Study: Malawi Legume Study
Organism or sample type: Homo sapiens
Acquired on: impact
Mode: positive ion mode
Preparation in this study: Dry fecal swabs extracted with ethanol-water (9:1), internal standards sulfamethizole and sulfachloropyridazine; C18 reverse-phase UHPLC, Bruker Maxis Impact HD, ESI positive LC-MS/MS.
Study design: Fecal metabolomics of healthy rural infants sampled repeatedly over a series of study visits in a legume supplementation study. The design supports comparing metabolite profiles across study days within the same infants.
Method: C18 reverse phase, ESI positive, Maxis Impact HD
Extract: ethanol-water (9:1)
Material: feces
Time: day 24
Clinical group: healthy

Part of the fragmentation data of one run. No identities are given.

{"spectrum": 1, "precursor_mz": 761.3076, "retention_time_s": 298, "mz": [180.0992, 206.0831, 211.1217, 212.1244, 239.1210, 241.1309, 271.1477, 297.1257, 299.0934, 299.1386, 300.1435, 301.1460, 302.1490, 457.1608, 463.2214, 464.2203, 475.1711, 476.1112, 476.1772, 477.1600, 583.2579, 584.2643, 585.2689, 586.2679, 759.2886, 761.3101], "intensity": [30, 33, 53, 34, 43, 66, 31, 71, 44, 999, 174, 36, 31, 32, 32, 64, 959, 30, 242, 36, 82, 49, 58, 49, 95, 136]}

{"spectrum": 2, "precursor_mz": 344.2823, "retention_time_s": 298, "mz": [85.0263, 86.0321, 98.1020, 124.0745, 145.1029, 163.0749, 165.0526, 168.0322, 197.1319, 202.1264, 215.1092, 216.8039, 233.0420, 237.0426, 240.1174, 250.1488, 250.1919, 258.1566, 264.0025, 267.0562, 268.1118, 273.1593, 275.0805, 284.1938, 287.2163, 287.9189, 289.1119, 295.0754, 297.0138, 299.2383, 309.1260, 325.2554, 326.2610, 327.2757, 342.2692, 344.2793], "intensity": [136, 58, 78, 65, 58, 279, 58, 68, 51, 56, 85, 95, 58, 51, 65, 70, 49, 51, 53, 78, 56, 56, 51, 53, 53, 63, 58, 73, 68, 53, 56, 206, 121, 65, 95, 999]}

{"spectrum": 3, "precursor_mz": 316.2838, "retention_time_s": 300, "mz": [79.0512, 85.1017, 86.0568, 95.0478, 95.0864, 105.0303, 138.1341, 139.0858, 139.1096, 145.0348, 149.0598, 150.0614, 160.0816, 201.0885, 213.0601, 216.1395, 225.0893, 226.1513, 227.1149, 238.2199, 246.8764, 250.2556, 250.9518, 251.2602, 252.1353, 255.1157, 268.0699, 272.1400, 280.2670, 281.2770, 283.1187, 298.1972, 300.2879, 302.0312, 314.2839], "intensity": [72, 59, 41, 41, 51, 59, 56, 49, 66, 102, 999, 66, 77, 64, 56, 64, 49, 59, 66, 51, 54, 120, 49, 41, 69, 49, 46, 51, 92, 56, 64, 46, 66, 66, 66]}

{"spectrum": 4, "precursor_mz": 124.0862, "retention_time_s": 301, "mz": [123.0672, 123.0949, 123.9903, 124.0362, 124.0858], "intensity": [111, 109, 49, 131, 999]}

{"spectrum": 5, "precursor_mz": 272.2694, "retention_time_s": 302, "mz": [83.0849, 107.0836, 109.0973, 120.0297, 175.0246, 193.0729, 199.1660, 207.0551, 215.0932, 216.0789, 219.1769, 224.2330, 225.8666, 226.2534, 235.2064, 243.1434, 246.1273, 246.9893, 253.1429, 254.2508, 256.2718, 258.0619, 261.0678, 261.1175], "intensity": [80, 95, 123, 139, 88, 72, 72, 84, 107, 76, 103, 80, 76, 92, 111, 88, 119, 107, 103, 999, 231, 72, 135, 76]}

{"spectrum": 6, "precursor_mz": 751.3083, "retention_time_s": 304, "mz": [99.9846, 120.0880, 140.9729, 151.0757, 166.0775, 195.0164, 197.1114, 205.1290, 299.1083, 299.1385, 303.1446, 309.1922, 338.8863, 370.1136, 403.0028, 423.1965, 430.8715, 433.0913, 437.1236, 437.1562, 437.1920, 438.1951, 439.1993, 453.1883, 458.4581, 471.1503, 475.3629, 586.2944, 587.2886, 624.0409, 657.4363, 692.7233, 708.1523, 708.4154, 747.2852, 751.3128], "intensity": [106, 130, 96, 120, 92, 89, 103, 130, 99, 161, 103, 106, 96, 120, 82, 82, 82, 82, 154, 154, 999, 356, 96, 82, 86, 161, 82, 86, 86, 86, 96, 89, 164, 92, 82, 116]}

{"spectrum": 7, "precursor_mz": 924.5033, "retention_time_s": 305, "mz": [121.0987, 127.0381, 133.1031, 135.1077, 141.0152, 145.0503, 162.1343, 163.0591, 177.1672, 187.1452, 189.1680, 217.2019, 255.2101, 405.3566, 421.3541, 423.3605, 424.3590, 441.4009, 456.0750, 470.2373, 509.3715, 549.3890, 567.3997, 568.3986, 581.3845, 581.4228, 599.3834, 677.9700, 743.4312, 761.4390, 762.4553, 771.2717, 789.9794, 920.3500, 922.0079, 924.5060], "intensity": [124, 93, 158, 81, 239, 296, 77, 103, 138, 87, 67, 91, 65, 237, 83, 604, 162, 65, 79, 73, 65, 99, 359, 168, 215, 71, 95, 79, 95, 99, 85, 69, 91, 71, 999, 156]}

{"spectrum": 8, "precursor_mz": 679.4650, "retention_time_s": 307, "mz": [123.1163, 135.1206, 163.0587, 170.0648, 232.9209, 236.9711, 243.2258, 261.2289, 296.0592, 313.1522, 335.2651, 336.9106, 337.1053, 340.1952, 343.6517, 355.2848, 360.0969, 365.1356, 376.9638, 391.2141, 440.1812, 456.7292, 474.4876, 480.1316, 497.2724, 503.2336, 535.3365, 565.2797, 591.2087, 620.4818, 627.1547, 628.2306, 649.7328, 675.7701, 677.4979, 679.4607], "intensity": [38, 54, 69, 55, 43, 40, 52, 69, 55, 64, 78, 40, 71, 47, 61, 134, 40, 108, 40, 50, 55, 45, 49, 42, 47, 42, 40, 55, 47, 43, 43, 40, 52, 43, 61, 999]}

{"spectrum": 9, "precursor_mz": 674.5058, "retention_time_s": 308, "mz": [86.0969, 101.0814, 106.9720, 171.0150, 175.1384, 177.0122, 213.1064, 214.9878, 217.0488, 218.9588, 220.1026, 298.1097, 301.1248, 301.1662, 317.0995, 325.1375, 335.2728, 337.2872, 339.1294, 362.1992, 371.1512, 375.8907, 393.2150, 444.0916, 521.1714, 572.3432, 576.3341, 582.1101, 583.2728, 598.3234, 599.0192, 623.0201, 658.4993, 668.7225, 672.3796, 674.5131], "intensity": [402, 311, 298, 285, 402, 493, 376, 350, 298, 272, 493, 428, 350, 285, 285, 337, 389, 298, 285, 298, 389, 298, 415, 389, 285, 285, 311, 324, 324, 311, 337, 285, 402, 285, 324, 999]}

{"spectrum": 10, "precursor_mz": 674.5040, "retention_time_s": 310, "mz": [85.0293, 113.0005, 117.0868, 153.0503, 154.0609, 179.1437, 207.0461, 220.0288, 221.0294, 244.0261, 275.1755, 279.0439, 281.0830, 281.1386, 291.2124, 299.1421, 345.7973, 359.2871, 374.7982, 378.0848, 397.9781, 405.8708, 431.2469, 443.3584, 514.2905, 528.1420, 535.2115, 541.1861, 541.7562, 584.6967, 636.0641, 642.2278, 657.3367, 657.4694, 671.3947, 674.4966], "intensity": [169, 149, 350, 156, 188, 221, 162, 201, 175, 182, 156, 214, 195, 149, 201, 246, 260, 149, 156, 156, 182, 246, 208, 162, 149, 175, 246, 188, 201, 195, 169, 156, 188, 227, 370, 999]}

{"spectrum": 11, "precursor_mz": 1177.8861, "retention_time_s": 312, "mz": [339.2682, 357.2791, 358.2825, 375.2896, 785.5938, 786.5972, 787.6011], "intensity": [30, 999, 256, 99, 283, 146, 43]}

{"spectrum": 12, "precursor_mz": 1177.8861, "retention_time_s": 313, "mz": [339.2686, 357.2791, 358.2822, 359.2851, 375.2893, 785.5936, 786.5969, 787.6013], "intensity": [31, 999, 251, 30, 96, 319, 161, 47]}

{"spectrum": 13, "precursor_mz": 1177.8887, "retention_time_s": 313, "mz": [357.2790, 358.2826, 375.2894, 785.5928, 786.5959, 787.5953], "intensity": [999, 250, 98, 267, 139, 39]}

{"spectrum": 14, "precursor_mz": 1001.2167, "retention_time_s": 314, "mz": [195.1383, 357.2794, 358.2820, 359.2817, 413.2399, 415.2805, 416.2877, 431.2461, 432.2585, 433.2911, 434.2930, 449.2585, 450.2669, 451.2687, 467.2657, 606.3110, 611.3854, 611.4316, 611.9377, 612.4343, 786.5519, 787.0587, 787.5179, 787.5568, 788.5205, 795.5569, 796.0613, 796.5709, 804.5679, 805.0757, 805.5291, 807.5107, 807.5461, 823.5484, 841.5555, 842.5533], "intensity": [109, 999, 203, 82, 99, 906, 152, 257, 81, 240, 123, 671, 135, 85, 160, 64, 70, 481, 235, 111, 88, 135, 70, 102, 74, 102, 91, 100, 280, 153, 410, 66, 69, 74, 131, 139]}

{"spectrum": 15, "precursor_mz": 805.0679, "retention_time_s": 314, "mz": [357.2791, 358.2825, 410.3228, 415.2809, 416.2846, 431.2473, 433.2912, 434.2961, 449.2569, 450.2569], "intensity": [370, 89, 35, 999, 277, 40, 273, 38, 97, 32]}

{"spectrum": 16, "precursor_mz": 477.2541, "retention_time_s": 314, "mz": [80.9474, 82.9466, 101.0708, 126.9721, 133.0991, 137.0925, 139.0371, 248.9029, 310.1005, 322.1555, 364.2073, 378.2514, 394.2002, 394.2341, 395.2213, 412.2011, 413.2419, 414.2396, 415.2646, 431.2462, 432.2534, 449.2591, 450.2598, 451.2714, 458.0338, 467.2679, 468.2658, 472.2710, 474.7403, 477.2561], "intensity": [30, 31, 39, 43, 30, 40, 43, 35, 31, 33, 45, 43, 49, 52, 64, 38, 187, 94, 64, 264, 128, 999, 270, 42, 35, 296, 150, 40, 176, 50]}

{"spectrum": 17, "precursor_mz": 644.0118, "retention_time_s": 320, "mz": [114.1262, 130.8983, 165.0898, 166.0866, 179.1057, 225.0983, 276.2680, 291.8139, 299.1379, 303.1537, 334.9455, 345.0861, 346.7954, 363.6764, 368.1085, 396.9989, 446.9426, 447.3134, 456.0018, 466.2519, 487.2865, 489.2833, 501.3154, 507.3158, 511.2928, 517.3198, 551.1024, 555.5569, 581.9976, 622.0269, 637.9836, 641.0055, 641.2716, 641.3149, 641.3528, 644.0078], "intensity": [78, 115, 173, 76, 56, 59, 64, 71, 61, 76, 54, 76, 56, 78, 64, 78, 71, 81, 59, 54, 56, 54, 103, 139, 68, 59, 71, 71, 83, 68, 73, 56, 88, 64, 83, 999]}

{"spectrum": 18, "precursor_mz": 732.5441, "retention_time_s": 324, "mz": [117.0921, 120.0807, 124.9994, 132.0425, 135.1047, 184.0733, 203.0053, 224.0694, 233.1740, 262.9767, 265.9651, 279.1588, 283.1460, 299.1320, 303.1420, 330.1726, 340.2827, 369.1847, 387.1903, 399.1823, 416.2288, 461.2728, 524.4720, 571.1946, 597.0051, 646.3299, 660.9120, 671.9161, 674.1960, 679.4519, 687.0593, 692.0683, 708.0972, 711.1796, 715.5070, 732.5508], "intensity": [931, 227, 238, 261, 216, 726, 250, 261, 431, 295, 340, 272, 227, 238, 216, 307, 318, 227, 227, 227, 238, 261, 250, 431, 329, 307, 272, 307, 238, 227, 238, 261, 250, 307, 272, 999]}

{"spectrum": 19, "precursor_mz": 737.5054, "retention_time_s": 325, "mz": [117.0910, 138.9074, 184.0723, 185.0769, 194.1634, 200.0194, 244.9762, 254.9057, 267.2095, 270.0799, 300.2947, 305.1524, 306.1127, 383.0908, 406.2028, 437.5154, 459.0208, 475.9348, 487.9118, 497.3040, 509.2755, 535.1912, 556.3428, 572.7758, 582.0208, 621.4203, 631.1423, 637.0276, 651.3066, 663.4098, 675.3109, 714.9786, 723.9149, 734.5699, 734.7657, 737.5057], "intensity": [26, 13, 28, 14, 14, 15, 13, 14, 14, 17, 17, 15, 14, 17, 15, 15, 15, 15, 14, 13, 13, 17, 14, 16, 15, 14, 13, 15, 15, 14, 13, 19, 21, 51, 14, 999]}

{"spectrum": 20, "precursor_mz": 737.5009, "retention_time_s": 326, "mz": [118.9196, 126.0564, 176.1195, 177.0194, 184.0718, 190.0437, 197.0191, 204.0668, 234.1570, 238.9769, 269.0195, 269.1328, 333.8481, 353.1813, 376.2442, 389.2999, 426.1111, 429.7126, 447.2949, 450.1803, 471.7298, 499.2992, 516.2500, 521.5846, 536.8688, 538.1602, 568.8083, 617.2510, 647.3070, 674.9542, 693.2485, 717.5300, 734.5634, 735.4130, 735.5566, 737.5029], "intensity": [14, 13, 10, 9, 15, 16, 10, 10, 10, 11, 9, 10, 10, 9, 15, 9, 10, 9, 10, 13, 13, 9, 10, 14, 13, 12, 12, 13, 11, 10, 11, 14, 20, 10, 13, 999]}

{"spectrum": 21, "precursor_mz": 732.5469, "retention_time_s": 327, "mz": [117.0934, 152.9993, 168.0624, 175.1367, 181.0086, 184.0757, 233.1648, 236.9146, 257.1350, 257.2301, 273.2102, 286.1250, 313.2015, 316.9976, 344.0188, 348.0739, 349.2507, 361.1272, 402.2901, 417.2454, 436.1592, 439.2795, 440.9938, 452.0697, 477.3105, 514.0245, 521.1572, 577.7213, 581.2247, 582.3448, 588.2288, 626.3345, 686.9730, 727.7366, 730.3572, 732.5494], "intensity": [434, 225, 201, 410, 155, 503, 155, 163, 155, 248, 163, 163, 225, 170, 186, 217, 170, 380, 170, 163, 163, 170, 232, 225, 225, 178, 178, 186, 201, 163, 201, 170, 170, 163, 163, 999]}

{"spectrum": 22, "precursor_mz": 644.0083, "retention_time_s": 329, "mz": [124.0803, 168.9945, 173.0188, 183.0023, 190.0221, 202.0201, 206.0221, 217.1767, 233.1613, 239.2318, 242.9981, 245.0613, 258.9294, 263.9777, 282.2314, 282.2779, 317.0639, 337.2946, 339.1439, 382.8752, 420.1847, 431.3637, 454.1833, 535.8011, 550.2437, 557.2865, 564.3363, 569.2289, 585.2746, 596.1467, 603.0386, 623.0308, 623.9789, 641.0015, 641.1723, 644.0106], "intensity": [75, 56, 41, 54, 47, 52, 41, 47, 41, 47, 47, 54, 47, 82, 47, 41, 123, 67, 43, 50, 41, 41, 47, 54, 43, 47, 71, 60, 45, 65, 52, 41, 54, 90, 82, 999]}

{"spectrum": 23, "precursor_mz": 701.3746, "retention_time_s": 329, "mz": [101.0590, 136.9227, 165.0853, 184.0717, 236.9249, 275.1323, 308.1014, 311.2255, 341.9270, 357.0311, 375.1852, 387.2093, 400.9203, 461.1669, 464.2180, 505.3449, 516.8660, 526.0052, 537.1550, 539.3208, 540.3211, 563.5002, 604.9971, 619.3826, 622.0273, 625.0065, 635.3403, 642.0350, 643.9611, 644.0090, 655.3029, 663.2512, 683.7805, 697.7507, 699.3680, 701.3710], "intensity": [104, 72, 72, 75, 78, 78, 82, 72, 72, 78, 108, 85, 134, 95, 160, 75, 78, 85, 88, 278, 88, 75, 118, 78, 98, 98, 88, 91, 91, 219, 124, 75, 95, 75, 88, 999]}

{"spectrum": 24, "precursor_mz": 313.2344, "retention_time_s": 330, "mz": [82.0220, 85.0260, 105.0280, 109.1014, 116.0754, 118.0831, 149.0588, 150.0641, 155.0845, 187.1144, 236.1750, 243.2105, 249.2470, 256.1186, 271.0752, 272.1700, 275.2090, 277.9421, 293.1716, 295.2295, 296.2662, 298.0196, 311.1505, 311.6861, 313.2333], "intensity": [67, 67, 83, 67, 56, 75, 412, 61, 83, 47, 81, 45, 70, 56, 67, 86, 139, 47, 56, 50, 100, 86, 97, 89, 999]}

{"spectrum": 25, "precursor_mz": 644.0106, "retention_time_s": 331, "mz": [95.0811, 119.0181, 122.0587, 133.0988, 137.9929, 166.0859, 174.1272, 192.9952, 201.0193, 246.1527, 247.1263, 250.0250, 294.0686, 297.9290, 299.1124, 311.0978, 337.2668, 371.1768, 371.2155, 374.8525, 398.9530, 448.3132, 472.4558, 486.8472, 499.2252, 501.5750, 521.9862, 603.5301, 606.3090, 607.0474, 618.5076, 620.0601, 622.0446, 640.9967, 642.4295, 644.0133], "intensity": [86, 44, 49, 53, 51, 46, 46, 88, 69, 80, 46, 44, 60, 49, 44, 55, 97, 93, 55, 57, 71, 53, 55, 44, 60, 66, 49, 44, 64, 82, 53, 44, 53, 46, 71, 999]}

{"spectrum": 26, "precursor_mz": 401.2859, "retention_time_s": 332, "mz": [82.0660, 100.9916, 110.0605, 125.0794, 133.9756, 135.0782, 178.0750, 183.9941, 187.1493, 213.1646, 225.9629, 232.0117, 262.2561, 268.2147, 276.2628, 278.2855, 294.2831, 299.1356, 301.0380, 304.2664, 306.2339, 306.2777, 308.2990, 312.2376, 336.3058, 348.2927, 349.2934, 366.2995, 367.0000, 367.3176, 383.3363, 384.3109, 385.3202, 386.3213, 399.2973, 401.2917], "intensity": [74, 71, 84, 92, 108, 79, 79, 84, 79, 111, 97, 95, 103, 71, 74, 76, 76, 134, 90, 121, 82, 190, 155, 87, 79, 195, 71, 696, 140, 105, 232, 430, 245, 229, 148, 999]}

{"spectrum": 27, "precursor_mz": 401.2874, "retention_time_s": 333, "mz": [95.0712, 97.0970, 112.9930, 118.0494, 142.1000, 169.0652, 191.1112, 212.2077, 220.1258, 245.9343, 269.9305, 276.2668, 290.2586, 300.2678, 306.1640, 306.2821, 309.2914, 318.2806, 326.3061, 347.6777, 349.7213, 354.3114, 355.2994, 366.2952, 368.3127, 369.9690, 379.0258, 383.3359, 384.3068, 385.2849, 385.3243, 386.3273, 392.9614, 399.2420, 399.3096, 401.2898], "intensity": [72, 79, 67, 61, 64, 64, 79, 64, 77, 69, 69, 197, 82, 72, 74, 215, 72, 77, 90, 85, 79, 67, 133, 312, 64, 69, 72, 64, 451, 64, 174, 123, 92, 190, 133, 999]}

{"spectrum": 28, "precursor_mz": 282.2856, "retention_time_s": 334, "mz": [83.0868, 105.0025, 109.0982, 121.0965, 129.0877, 133.0638, 139.1501, 157.9940, 160.0085, 198.2136, 212.2124, 217.2077, 221.0734, 222.0500, 225.1091, 226.2176, 227.9242, 228.1909, 252.2712, 253.2655, 262.2684, 264.2682, 265.2539, 274.9799, 280.0418], "intensity": [863, 545, 257, 363, 363, 257, 333, 409, 363, 454, 378, 484, 469, 439, 363, 257, 303, 303, 923, 394, 469, 999, 863, 242, 394]}

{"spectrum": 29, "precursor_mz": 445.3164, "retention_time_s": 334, "mz": [86.0975, 133.1030, 159.0959, 164.0701, 166.1180, 198.9327, 201.0561, 282.2712, 287.1878, 292.2631, 301.1391, 302.3096, 306.2832, 309.0541, 313.2144, 320.1385, 333.1992, 340.3242, 365.0020, 367.9343, 368.2695, 376.0232, 383.2858, 384.2152, 385.6624, 396.3082, 401.9296, 410.0569, 415.0475, 424.5194, 427.7951, 437.2271, 443.2012, 443.2327, 443.3347, 445.3157], "intensity": [82, 69, 95, 62, 62, 66, 66, 76, 76, 59, 95, 72, 92, 62, 76, 95, 112, 66, 99, 125, 72, 62, 56, 62, 72, 72, 66, 62, 95, 76, 76, 79, 72, 72, 105, 999]}

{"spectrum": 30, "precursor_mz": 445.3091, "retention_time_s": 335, "mz": [80.9456, 97.0257, 104.0401, 136.0069, 145.0966, 147.1177, 162.1084, 165.0921, 177.0802, 196.1493, 198.1390, 200.1859, 223.1651, 224.9571, 239.0798, 267.0669, 273.0911, 303.1411, 303.3124, 313.2333, 327.9774, 365.0005, 372.0398, 408.3385, 414.0649, 420.1654, 420.5123, 426.3220, 428.3396, 429.3392, 430.3451, 438.1908, 443.0689, 443.3424, 445.3125], "intensity": [89, 68, 75, 82, 99, 78, 92, 85, 85, 61, 75, 99, 188, 95, 126, 65, 55, 65, 130, 82, 68, 55, 109, 78, 61, 72, 75, 58, 65, 85, 61, 89, 99, 89, 999]}

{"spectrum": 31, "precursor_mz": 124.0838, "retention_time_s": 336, "mz": [83.0620, 97.0743, 107.0617, 110.0372, 124.0858], "intensity": [30, 54, 78, 61, 999]}

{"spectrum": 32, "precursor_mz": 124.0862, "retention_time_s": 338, "mz": [79.0264, 83.0598, 92.9529, 107.0610, 112.0397, 124.0875], "intensity": [22, 23, 25, 61, 25, 999]}

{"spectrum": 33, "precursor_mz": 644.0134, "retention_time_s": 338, "mz": [83.0517, 84.0527, 101.0558, 136.0744, 163.0473, 164.9166, 166.1315, 172.9464, 202.1689, 208.9597, 213.0534, 256.9685, 261.1068, 279.0858, 282.2700, 283.1543, 290.9237, 292.9128, 293.9805, 299.1584, 332.1653, 498.9356, 519.7274, 539.2714, 544.7555, 557.2649, 558.2687, 562.2103, 593.4722, 598.3103, 602.0207, 622.0184, 628.3119, 640.3831, 641.0137, 644.0137], "intensity": [71, 55, 74, 55, 66, 63, 55, 58, 66, 61, 82, 82, 58, 71, 66, 58, 63, 63, 66, 58, 87, 66, 76, 124, 76, 74, 74, 66, 63, 163, 82, 97, 103, 79, 69, 999]}

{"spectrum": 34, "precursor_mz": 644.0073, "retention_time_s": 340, "mz": [154.9305, 167.0646, 175.1317, 177.9503, 178.9482, 189.0228, 216.0963, 229.1083, 236.9903, 267.0693, 282.1459, 284.2440, 289.9956, 300.2909, 313.2894, 317.0623, 328.9486, 337.2661, 376.0487, 539.0319, 539.2664, 548.9218, 557.2801, 558.2769, 559.2876, 575.3027, 576.0911, 580.4824, 587.7632, 589.2326, 597.0070, 598.3201, 619.1900, 641.0471, 642.4238, 644.0104], "intensity": [43, 43, 63, 41, 55, 51, 74, 94, 41, 53, 53, 53, 51, 47, 67, 71, 41, 49, 57, 45, 76, 43, 170, 80, 51, 67, 61, 69, 53, 49, 51, 45, 63, 45, 45, 999]}

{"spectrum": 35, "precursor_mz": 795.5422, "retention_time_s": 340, "mz": [80.9459, 179.0123, 182.9316, 183.9672, 194.1131, 211.9691, 218.9944, 256.9746, 267.1114, 279.8549, 282.2626, 282.9333, 374.1424, 381.1538, 385.1263, 411.2455, 433.0869, 449.2562, 463.2261, 524.9014, 578.2426, 583.6349, 597.0566, 609.1257, 649.3950, 669.0819, 677.2079, 677.3785, 689.1249, 749.4206, 775.2983, 775.4925, 783.7339, 791.5730, 792.6022, 795.5493], "intensity": [24, 22, 24, 21, 27, 38, 23, 22, 21, 21, 27, 22, 31, 23, 29, 21, 25, 21, 28, 22, 23, 22, 25, 22, 37, 29, 27, 24, 24, 28, 24, 23, 25, 33, 27, 999]}

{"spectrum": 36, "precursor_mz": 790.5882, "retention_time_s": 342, "mz": [117.0889, 153.0155, 162.0743, 167.0415, 168.0352, 169.0318, 171.0832, 175.0802, 184.0736, 195.9722, 197.0336, 233.1769, 244.9197, 275.1179, 293.1699, 349.2591, 351.1807, 382.9178, 392.6687, 410.1476, 439.9094, 509.2043, 602.0331, 608.4515, 614.1597, 630.3065, 642.1595, 655.0342, 659.8965, 746.9384, 748.1041, 769.0113, 786.6243, 787.6844, 789.0345, 790.5905], "intensity": [325, 166, 190, 166, 999, 309, 230, 317, 555, 254, 230, 476, 206, 246, 190, 222, 198, 214, 182, 198, 174, 230, 198, 214, 182, 174, 174, 278, 190, 182, 246, 238, 214, 174, 182, 602]}

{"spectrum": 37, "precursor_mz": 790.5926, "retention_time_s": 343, "mz": [117.0872, 124.9426, 168.0365, 169.0435, 175.1304, 184.0766, 229.9797, 267.1692, 273.1654, 286.9043, 299.1462, 300.2869, 303.1359, 308.9385, 311.1654, 322.0437, 327.1682, 342.2433, 361.9259, 418.3036, 429.2757, 443.2198, 485.2534, 561.9930, 619.7084, 622.0182, 644.0143, 648.0704, 685.1014, 703.6612, 709.9786, 773.5506, 786.5929, 786.7808, 787.6551, 790.5922], "intensity": [416, 143, 720, 168, 155, 199, 136, 136, 161, 155, 230, 161, 236, 186, 174, 155, 149, 168, 254, 186, 168, 136, 143, 155, 205, 161, 155, 143, 155, 168, 211, 174, 192, 155, 155, 999]}

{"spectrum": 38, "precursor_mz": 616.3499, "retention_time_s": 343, "mz": [185.9488, 204.9740, 212.9165, 227.9247, 228.9120, 243.9431, 244.9254, 245.9355, 246.9227, 247.9332, 248.9177, 254.9310, 265.9433, 267.9428, 269.9368, 274.9288, 285.9496, 287.9503, 289.9435, 290.9265, 309.9525, 311.9481, 313.2755, 329.9601, 331.9541, 351.9598, 371.9696, 393.9721, 411.9791, 413.9731, 415.9755, 455.9840, 475.9951, 477.9857, 540.0035, 558.0157], "intensity": [287, 379, 215, 326, 280, 460, 276, 999, 519, 585, 269, 223, 230, 360, 460, 526, 445, 320, 355, 357, 340, 357, 237, 304, 657, 686, 281, 471, 315, 434, 278, 410, 454, 436, 804, 502]}

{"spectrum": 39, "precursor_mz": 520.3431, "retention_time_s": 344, "mz": [83.0878, 86.0965, 104.1056, 131.0895, 151.1505, 184.0728, 185.0756, 239.0871, 247.9318, 258.1022, 329.1681, 375.2396, 407.2739, 438.3361, 487.5554, 501.3101, 518.3252, 520.3476], "intensity": [33, 38, 32, 38, 31, 999, 37, 42, 31, 31, 36, 31, 36, 40, 49, 32, 44, 393]}

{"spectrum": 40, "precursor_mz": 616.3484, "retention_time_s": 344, "mz": [186.9638, 204.9754, 212.9133, 228.9124, 243.9408, 244.9236, 245.9350, 246.9209, 247.9333, 248.9173, 252.9338, 254.9250, 265.9474, 267.9399, 269.9354, 274.9302, 285.9501, 287.9499, 289.9420, 290.9275, 291.9403, 309.9505, 311.9464, 329.9615, 331.9531, 351.9603, 373.9578, 393.9683, 411.9821, 413.9758, 415.9666, 455.9861, 475.9929, 477.9890, 540.0076, 558.0115], "intensity": [261, 227, 330, 168, 416, 172, 999, 517, 566, 243, 161, 161, 165, 355, 514, 329, 373, 488, 480, 212, 195, 209, 199, 172, 443, 271, 189, 653, 187, 474, 237, 542, 398, 535, 752, 398]}
